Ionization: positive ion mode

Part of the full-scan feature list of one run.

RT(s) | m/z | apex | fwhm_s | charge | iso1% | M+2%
120 | 283.396 | 7.6e3 | 2 | - | - | -
120 | 567.287 | 7.4e3 | 2 | 1 | 29 | 38
120 | 279.092 | 7.3e3 | 8 | - | - | -
120 | 433.757 | 6.0e3 | 2 | - | - | -
120 | 576.769 | 5.2e3 | 2 | 2 | 48 | -
120 | 357.211 | 5.2e3 | 3 | - | - | -
120 | 390.170 | 4.8e3 | 2 | 3 | 59 | -
120 | 472.760 | 4.7e3 | 1 | - | - | -
120 | 303.417 | 4.7e3 | 2 | - | - | -
120 | 584.755 | 4.5e3 | 2 | - | - | -
120 | 283.644 | 4.4e3 | 2 | - | - | -
120 | 272.936 | 4.3e3 | 2 | - | - | -
121 | 557.797 | 6.6e3 | 2 | 2 | 74 | -
121 | 239.966 | 4.3e3 | 11 | - | - | -
121 | 88.952 | 1.9e4 | 2 | - | - | -
121 | 198.940 | 1.5e4 | 2 | - | - | -
121 | 273.955 | 1.2e4 | 16 | - | - | -
121 | 416.212 | 1.1e4 | 2 | - | - | -
121 | 77.038 | 9.1e3 | 3 | - | - | -
121 | 188.916 | 7.0e3 | 1 | - | - | -
121 | 374.878 | 1.7e4 | 2 | - | - | -
121 | 453.925 | 6.7e3 | 2 | 3 | 50 | -
121 | 296.640 | 5.3e3 | 2 | - | - | -
121 | 375.545 | 4.1e3 | 2 | - | - | -
122 | 340.695 | 1.1e4 | 2 | - | - | -
122 | 340.947 | 1.0e4 | 2 | - | - | -
122 | 389.239 | 6.6e3 | 3 | - | - | -
122 | 257.979 | 5.6e3 | 10 | - | - | -
122 | 186.119 | 5.0e3 | 2 | - | - | -
122 | 353.188 | 4.5e3 | 3 | - | - | -
122 | 315.188 | 4.5e3 | 3 | - | - | -
122 | 394.726 | 4.4e3 | 2 | 2 | 52 | -
122 | 809.411 | 4.0e3 | 2 | - | - | -
122 | 315.678 | 1.9e4 | 2 | - | - | -
122 | 427.224 | 8.2e3 | 2 | - | - | -
122 | 470.741 | 7.5e3 | 2 | 2 | 46 | -
122 | 272.163 | 4.0e3 | 3 | - | - | -
123 | 324.678 | 8.1e3 | 2 | - | - | -
123 | 259.153 | 4.9e3 | 2 | - | - | -
123 | 218.974 | 4.3e3 | 26 | - | - | -
